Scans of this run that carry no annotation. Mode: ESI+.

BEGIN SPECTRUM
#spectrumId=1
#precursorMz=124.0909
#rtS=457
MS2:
124.092 100.0
116.975 5.0
84.050 6.4
END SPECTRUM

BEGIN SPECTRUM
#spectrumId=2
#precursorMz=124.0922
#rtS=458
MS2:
124.091 100.0
84.060 3.6
83.068 5.1
END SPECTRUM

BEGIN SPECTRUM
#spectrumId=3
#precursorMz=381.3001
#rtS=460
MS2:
379.235 21.8
379.082 32.7
361.338 40.9
359.235 20.9
359.193 15.5
338.351 39.1
337.734 25.5
334.272 20.9
331.219 16.4
322.866 21.8
322.284 24.5
318.994 26.4
246.996 14.5
198.964 19.1
192.999 22.7
185.895 18.2
184.082 20.0
144.997 14.5
140.074 22.7
139.117 21.8
139.037 28.2
127.117 31.8
109.105 100.0
END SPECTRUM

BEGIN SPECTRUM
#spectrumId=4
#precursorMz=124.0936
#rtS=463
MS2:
124.092 100.0
115.968 6.1
84.058 5.9
END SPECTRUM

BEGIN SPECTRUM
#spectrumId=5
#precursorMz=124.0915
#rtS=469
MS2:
124.091 100.0
96.061 4.2
END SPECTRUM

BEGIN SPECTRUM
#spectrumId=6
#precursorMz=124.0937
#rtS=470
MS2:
124.092 100.0
116.971 6.0
83.066 4.4
END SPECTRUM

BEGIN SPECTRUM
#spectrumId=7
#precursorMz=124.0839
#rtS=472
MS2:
116.977 35.0
83.066 100.0
END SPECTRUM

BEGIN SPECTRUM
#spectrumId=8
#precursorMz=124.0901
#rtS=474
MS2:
124.092 100.0
116.979 4.3
115.967 2.0
84.954 3.3
83.066 4.3
END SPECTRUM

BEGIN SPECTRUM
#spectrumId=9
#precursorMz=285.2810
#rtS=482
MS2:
285.282 100.0
265.254 5.0
259.896 4.7
230.101 5.4
225.154 5.7
198.132 5.4
187.173 13.4
177.162 7.6
167.142 5.9
153.072 4.7
150.138 6.4
145.128 9.0
142.127 6.8
139.114 4.5
139.095 4.2
125.101 18.9
117.094 6.6
115.076 5.2
109.106 6.4
101.062 8.5
97.105 7.1
91.951 5.2
89.063 6.4
87.038 5.7
85.107 7.1
83.054 4.2
82.953 4.7
81.078 5.7
END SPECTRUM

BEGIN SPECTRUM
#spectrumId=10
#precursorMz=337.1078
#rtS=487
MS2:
337.106 100.0
335.134 4.1
321.364 7.8
319.186 4.9
318.126 6.2
317.303 4.7
298.312 41.7
225.993 4.9
218.870 4.9
187.076 5.4
136.107 6.7
111.120 8.6
END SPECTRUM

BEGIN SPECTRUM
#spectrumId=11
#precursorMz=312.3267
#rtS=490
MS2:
312.329 100.0
310.179 6.8
263.709 4.8
254.880 4.8
218.903 4.6
202.901 7.1
184.891 8.4
158.967 5.9
149.062 5.2
146.104 4.6
111.121 12.1
97.108 8.0
95.089 4.6
84.964 4.6
END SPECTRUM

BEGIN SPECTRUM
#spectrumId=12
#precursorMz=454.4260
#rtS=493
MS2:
439.031 5.4
437.419 24.7
436.418 100.0
414.253 4.9
413.276 9.0
409.425 8.5
408.416 22.6
371.162 4.9
352.353 6.4
336.206 5.7
312.333 5.7
302.130 7.7
301.120 4.9
284.825 6.7
271.322 8.5
271.301 4.9
270.317 62.0
268.307 20.6
202.903 4.9
185.143 5.9
184.891 11.3
184.137 55.0
166.126 12.6
138.134 22.1
125.008 8.0
100.122 5.4
97.109 6.9
85.105 8.2
END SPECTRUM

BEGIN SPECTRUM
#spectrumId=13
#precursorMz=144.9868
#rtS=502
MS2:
144.988 35.0
131.962 6.9
121.971 100.0
120.970 5.1
119.980 5.1
118.970 5.1
117.986 4.0
103.057 4.0
85.044 11.7
END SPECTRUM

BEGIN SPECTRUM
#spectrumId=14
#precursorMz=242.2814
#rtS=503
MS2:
237.939 20.2
237.887 28.6
202.998 28.6
184.893 100.0
182.205 28.6
135.876 45.2
86.116 31.0
END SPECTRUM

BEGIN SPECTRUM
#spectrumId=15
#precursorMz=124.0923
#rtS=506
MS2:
124.091 100.0
116.977 3.6
115.970 1.8
84.061 1.9
84.044 1.5
83.070 1.2
END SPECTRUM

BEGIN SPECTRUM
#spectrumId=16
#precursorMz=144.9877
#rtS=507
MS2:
144.989 13.1
131.965 25.0
121.971 100.0
85.046 3.5
END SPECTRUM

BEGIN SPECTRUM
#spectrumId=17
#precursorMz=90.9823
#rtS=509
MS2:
89.005 16.0
88.509 18.7
88.011 100.0
87.512 17.3
END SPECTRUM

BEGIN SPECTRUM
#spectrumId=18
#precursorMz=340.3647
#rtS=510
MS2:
340.360 100.0
338.344 7.1
338.110 2.1
337.101 2.4
304.293 3.8
301.079 2.1
299.158 1.9
283.185 2.0
280.908 3.0
202.876 2.6
190.904 1.9
184.895 3.0
168.023 2.5
162.910 3.3
155.150 2.4
141.172 2.5
122.061 3.2
80.954 2.7
END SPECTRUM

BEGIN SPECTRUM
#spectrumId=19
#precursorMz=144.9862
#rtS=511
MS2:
144.984 25.3
131.965 23.4
123.965 5.1
122.972 5.5
122.960 3.7
121.971 100.0
118.972 2.7
116.977 3.7
104.049 3.1
END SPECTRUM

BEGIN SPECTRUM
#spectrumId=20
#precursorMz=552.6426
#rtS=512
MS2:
552.635 14.1
551.040 6.2
550.711 5.9
550.628 100.0
550.338 4.9
533.481 5.9
532.988 6.2
464.762 5.7
424.709 4.9
385.733 6.9
329.238 6.2
326.313 6.9
298.344 8.7
296.336 7.2
290.958 8.4
284.817 13.6
282.283 13.6
280.276 7.2
270.241 6.2
265.043 4.9
262.135 7.2
226.955 6.2
218.922 6.4
216.925 4.9
208.917 5.2
184.892 6.7
176.043 4.9
142.952 4.9
END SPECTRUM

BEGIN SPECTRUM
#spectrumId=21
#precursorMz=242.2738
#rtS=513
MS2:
236.883 40.8
225.918 98.0
216.116 40.8
196.969 34.7
184.892 100.0
144.988 59.2
113.061 47.0
107.977 53.1
99.119 32.7
END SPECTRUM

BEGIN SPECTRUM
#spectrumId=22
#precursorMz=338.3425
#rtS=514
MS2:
338.338 100.0
336.244 18.4
334.024 14.9
326.909 14.2
318.279 21.3
308.896 14.9
287.012 14.2
242.847 15.6
144.085 22.7
125.012 17.7
109.108 35.5
104.992 14.2
96.093 26.2
END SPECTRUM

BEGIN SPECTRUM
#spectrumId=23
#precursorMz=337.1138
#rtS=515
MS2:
321.310 58.6
318.924 100.0
318.891 72.4
317.298 69.0
295.010 55.2
278.113 55.2
200.959 65.5
END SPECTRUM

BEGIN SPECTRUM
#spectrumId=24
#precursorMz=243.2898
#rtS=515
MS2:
243.291 100.0
233.901 16.9
228.899 16.1
220.880 22.0
216.132 20.3
185.883 13.6
184.887 34.7
162.082 22.0
161.086 13.6
119.836 36.4
117.964 23.7
END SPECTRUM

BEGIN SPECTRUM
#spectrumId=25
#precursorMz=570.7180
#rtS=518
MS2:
570.714 100.0
568.576 16.9
568.338 8.3
490.808 8.6
473.802 8.6
452.722 7.6
445.274 8.9
411.287 8.3
401.739 7.9
378.815 9.6
371.167 13.2
347.060 7.9
346.793 7.3
342.768 9.6
319.173 8.3
318.271 7.9
308.835 7.6
301.284 7.3
268.857 9.3
244.173 8.3
243.942 7.0
200.951 7.6
200.127 7.6
190.906 11.9
185.889 7.6
184.892 8.3
183.114 6.6
80.954 24.8
END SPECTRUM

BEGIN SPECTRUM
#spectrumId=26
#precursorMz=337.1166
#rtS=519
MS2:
335.191 61.8
318.031 64.7
315.078 100.0
301.162 47.1
290.892 61.8
248.112 61.8
214.878 58.8
164.940 52.9
END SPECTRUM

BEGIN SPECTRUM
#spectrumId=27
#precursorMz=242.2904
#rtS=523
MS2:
236.897 56.4
210.894 38.2
195.109 56.4
184.893 100.0
160.092 52.7
141.991 54.5
85.107 47.3
END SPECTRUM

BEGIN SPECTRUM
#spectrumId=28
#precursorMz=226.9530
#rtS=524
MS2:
204.994 5.4
200.980 15.5
184.991 24.7
184.208 9.1
179.983 5.7
163.971 10.5
158.971 22.6
145.964 10.5
143.963 6.8
119.980 6.4
115.970 5.4
90.982 100.0
END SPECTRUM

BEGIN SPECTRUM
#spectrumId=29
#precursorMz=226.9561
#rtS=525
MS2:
188.111 6.9
184.989 12.6
179.982 6.9
162.978 5.7
161.972 5.7
158.969 16.1
158.945 12.4
128.955 8.0
119.981 5.7
118.991 7.2
117.983 4.6
90.983 100.0
END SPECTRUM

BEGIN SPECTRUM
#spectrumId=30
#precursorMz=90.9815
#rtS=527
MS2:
88.023 78.3
88.011 100.0
79.510 69.6
END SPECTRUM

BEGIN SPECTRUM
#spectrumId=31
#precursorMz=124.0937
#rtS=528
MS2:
124.091 100.0
116.974 1.7
115.970 0.6
108.064 0.7
97.134 1.6
97.081 1.0
83.068 1.6
79.058 0.8
END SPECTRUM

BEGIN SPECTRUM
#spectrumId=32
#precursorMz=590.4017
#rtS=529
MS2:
590.400 83.7
588.550 29.1
588.315 4.0
587.545 100.0
586.567 7.3
573.799 4.7
544.673 4.5
506.357 4.0
457.840 4.3
456.839 3.8
422.967 4.0
420.786 5.3
353.800 4.0
346.797 3.5
320.860 3.5
304.979 4.2
293.197 4.2
291.213 4.2
284.803 4.3
264.275 9.8
248.096 3.8
247.827 4.8
227.823 5.6
190.903 6.5
184.893 7.6
117.094 7.6
90.981 8.3
82.950 6.3
END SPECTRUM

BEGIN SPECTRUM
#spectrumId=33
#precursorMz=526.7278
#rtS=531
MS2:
524.334 10.1
518.149 7.2
509.515 6.2
446.721 7.4
445.783 7.7
426.303 6.4
388.859 7.9
359.116 6.4
352.803 15.8
337.338 8.4
320.861 12.6
284.818 7.7
257.133 6.9
253.875 7.7
231.928 9.9
226.954 11.9
221.116 7.9
211.058 6.9
208.916 25.4
195.015 7.2
192.906 17.8
191.908 10.9
190.908 100.0
188.880 6.9
184.891 12.6
184.849 6.7
104.106 10.9
90.983 10.6
END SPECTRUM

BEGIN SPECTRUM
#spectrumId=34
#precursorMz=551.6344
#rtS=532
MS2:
551.628 100.0
548.861 8.1
534.623 12.2
530.317 7.5
484.961 8.7
385.724 8.1
383.192 7.2
370.798 7.8
337.112 7.2
304.823 7.5
298.353 26.9
296.333 11.6
284.820 9.7
283.282 7.5
267.020 9.4
248.108 7.2
226.956 6.9
223.034 8.4
216.909 7.2
203.139 9.1
200.951 7.5
197.118 10.9
190.915 6.9
190.884 7.2
184.894 26.6
177.119 9.1
148.941 9.4
80.958 10.0
END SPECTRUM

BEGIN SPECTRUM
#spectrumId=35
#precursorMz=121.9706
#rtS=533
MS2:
121.970 100.0
97.972 8.1
95.057 10.4
81.047 8.1
END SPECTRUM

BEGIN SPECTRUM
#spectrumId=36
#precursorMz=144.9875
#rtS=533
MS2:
144.986 17.2
131.965 12.8
123.968 1.1
122.968 1.9
121.971 100.0
117.991 1.4
116.979 2.6
END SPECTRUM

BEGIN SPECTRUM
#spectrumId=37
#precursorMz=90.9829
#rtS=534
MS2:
88.009 100.0
79.004 24.1
END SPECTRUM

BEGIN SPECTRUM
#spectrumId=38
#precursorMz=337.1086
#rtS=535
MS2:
337.108 100.0
335.254 5.8
322.320 5.8
296.207 5.3
293.003 8.4
282.273 6.1
278.849 7.4
269.073 5.1
249.113 4.8
200.950 4.8
182.965 5.6
170.960 5.1
135.009 5.8
END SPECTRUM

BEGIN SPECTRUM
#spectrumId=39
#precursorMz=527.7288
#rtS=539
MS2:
525.854 6.2
525.352 7.4
524.607 9.1
509.846 7.4
465.237 5.7
459.051 4.2
449.315 4.9
405.354 5.7
358.838 5.4
347.788 4.2
343.774 4.7
326.898 4.4
324.811 7.9
320.858 4.4
312.262 8.8
270.973 5.1
226.953 23.2
216.084 4.4
208.919 18.7
202.069 4.0
199.850 4.4
191.911 9.8
190.906 100.0
189.014 6.4
184.892 19.7
179.013 4.2
158.966 11.8
90.982 9.9
END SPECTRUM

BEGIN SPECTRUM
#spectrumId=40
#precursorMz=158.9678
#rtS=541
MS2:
145.982 6.0
136.968 4.6
135.974 12.2
117.964 6.2
90.982 100.0
END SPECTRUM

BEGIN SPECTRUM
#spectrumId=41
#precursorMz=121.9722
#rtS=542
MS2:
122.098 25.0
122.069 12.5
121.972 100.0
END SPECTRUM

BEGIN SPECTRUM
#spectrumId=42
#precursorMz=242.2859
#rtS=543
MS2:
238.879 48.8
211.223 56.1
211.113 100.0
203.098 46.4
203.006 63.4
184.893 68.3
106.955 58.6
90.983 75.6
85.107 75.6
END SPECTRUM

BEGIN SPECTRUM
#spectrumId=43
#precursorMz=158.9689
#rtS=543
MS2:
128.942 6.5
116.050 8.4
94.951 8.1
90.981 100.0
END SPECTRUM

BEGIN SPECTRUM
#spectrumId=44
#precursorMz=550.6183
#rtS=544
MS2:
548.452 22.4
548.335 20.4
547.413 30.6
534.500 19.4
480.840 23.5
458.976 25.5
455.768 30.6
434.897 24.5
368.793 28.6
350.813 27.5
346.796 20.4
315.853 22.4
300.276 23.5
299.353 33.7
298.350 100.0
282.281 23.5
280.897 30.6
225.212 21.4
219.155 21.4
218.925 39.8
216.928 40.8
216.874 31.6
208.904 19.4
200.864 18.4
184.890 69.4
175.047 38.8
148.945 18.4
140.067 23.5
END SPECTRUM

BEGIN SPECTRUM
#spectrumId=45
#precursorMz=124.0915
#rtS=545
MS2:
124.091 100.0
109.057 1.0
107.063 1.3
101.944 1.0
84.050 1.4
83.067 1.1
END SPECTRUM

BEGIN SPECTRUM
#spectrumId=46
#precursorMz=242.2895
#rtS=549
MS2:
242.288 100.0
233.897 4.0
223.128 5.2
185.111 8.5
184.888 4.0
162.100 7.1
143.114 4.0
85.110 5.6
END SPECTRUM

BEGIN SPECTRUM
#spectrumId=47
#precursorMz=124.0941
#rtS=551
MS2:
124.091 100.0
116.971 1.5
116.050 1.7
107.066 0.9
83.062 1.4
END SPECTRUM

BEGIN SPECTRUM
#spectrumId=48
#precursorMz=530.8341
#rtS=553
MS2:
492.968 4.2
469.341 4.3
462.870 6.4
446.719 5.3
363.782 3.9
362.928 6.7
346.789 5.4
342.987 3.9
341.957 3.9
324.985 3.7
294.939 3.6
282.832 4.0
267.007 6.4
258.978 5.0
228.957 5.0
227.955 4.3
227.906 4.2
226.954 100.0
209.923 5.3
208.908 4.7
200.957 7.1
191.018 4.5
190.903 4.3
185.891 4.5
158.968 31.4
132.937 4.2
123.946 5.9
90.986 9.0
END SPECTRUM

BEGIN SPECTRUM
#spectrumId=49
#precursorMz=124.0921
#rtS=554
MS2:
124.091 100.0
116.978 1.1
115.968 0.8
98.085 0.8
84.069 1.5
83.067 1.1
END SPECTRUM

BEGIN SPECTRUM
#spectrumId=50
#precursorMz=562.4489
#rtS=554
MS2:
560.526 18.5
560.362 7.6
559.518 16.7
559.401 13.4
559.357 10.6
559.113 9.1
516.468 9.4
479.154 8.4
437.201 8.6
433.182 7.6
359.000 8.6
352.802 9.1
334.175 6.8
323.218 6.8
311.315 6.8
310.314 11.1
309.316 8.4
300.318 7.6
288.945 6.8
283.278 13.2
282.844 6.8
282.278 10.4
226.955 100.0
184.892 7.6
172.983 7.3
158.968 52.9
90.981 22.8
86.867 7.8
END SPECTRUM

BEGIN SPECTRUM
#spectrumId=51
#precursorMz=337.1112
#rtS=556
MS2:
337.107 100.0
335.313 4.5
319.254 3.4
297.172 7.4
293.012 3.4
270.986 5.8
249.081 4.5
239.132 4.0
215.141 3.2
177.093 4.5
169.037 5.9
114.977 5.9
107.969 3.2
END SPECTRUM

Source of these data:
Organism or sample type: Homo sapiens
MS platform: impact
Study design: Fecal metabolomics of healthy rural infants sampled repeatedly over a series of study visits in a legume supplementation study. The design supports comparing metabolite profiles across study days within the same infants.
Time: day 12
Clinical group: healthy
Material: feces
Extract: ethanol-water (9:1)
Method: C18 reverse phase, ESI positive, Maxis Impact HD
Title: Malawi Legume Study
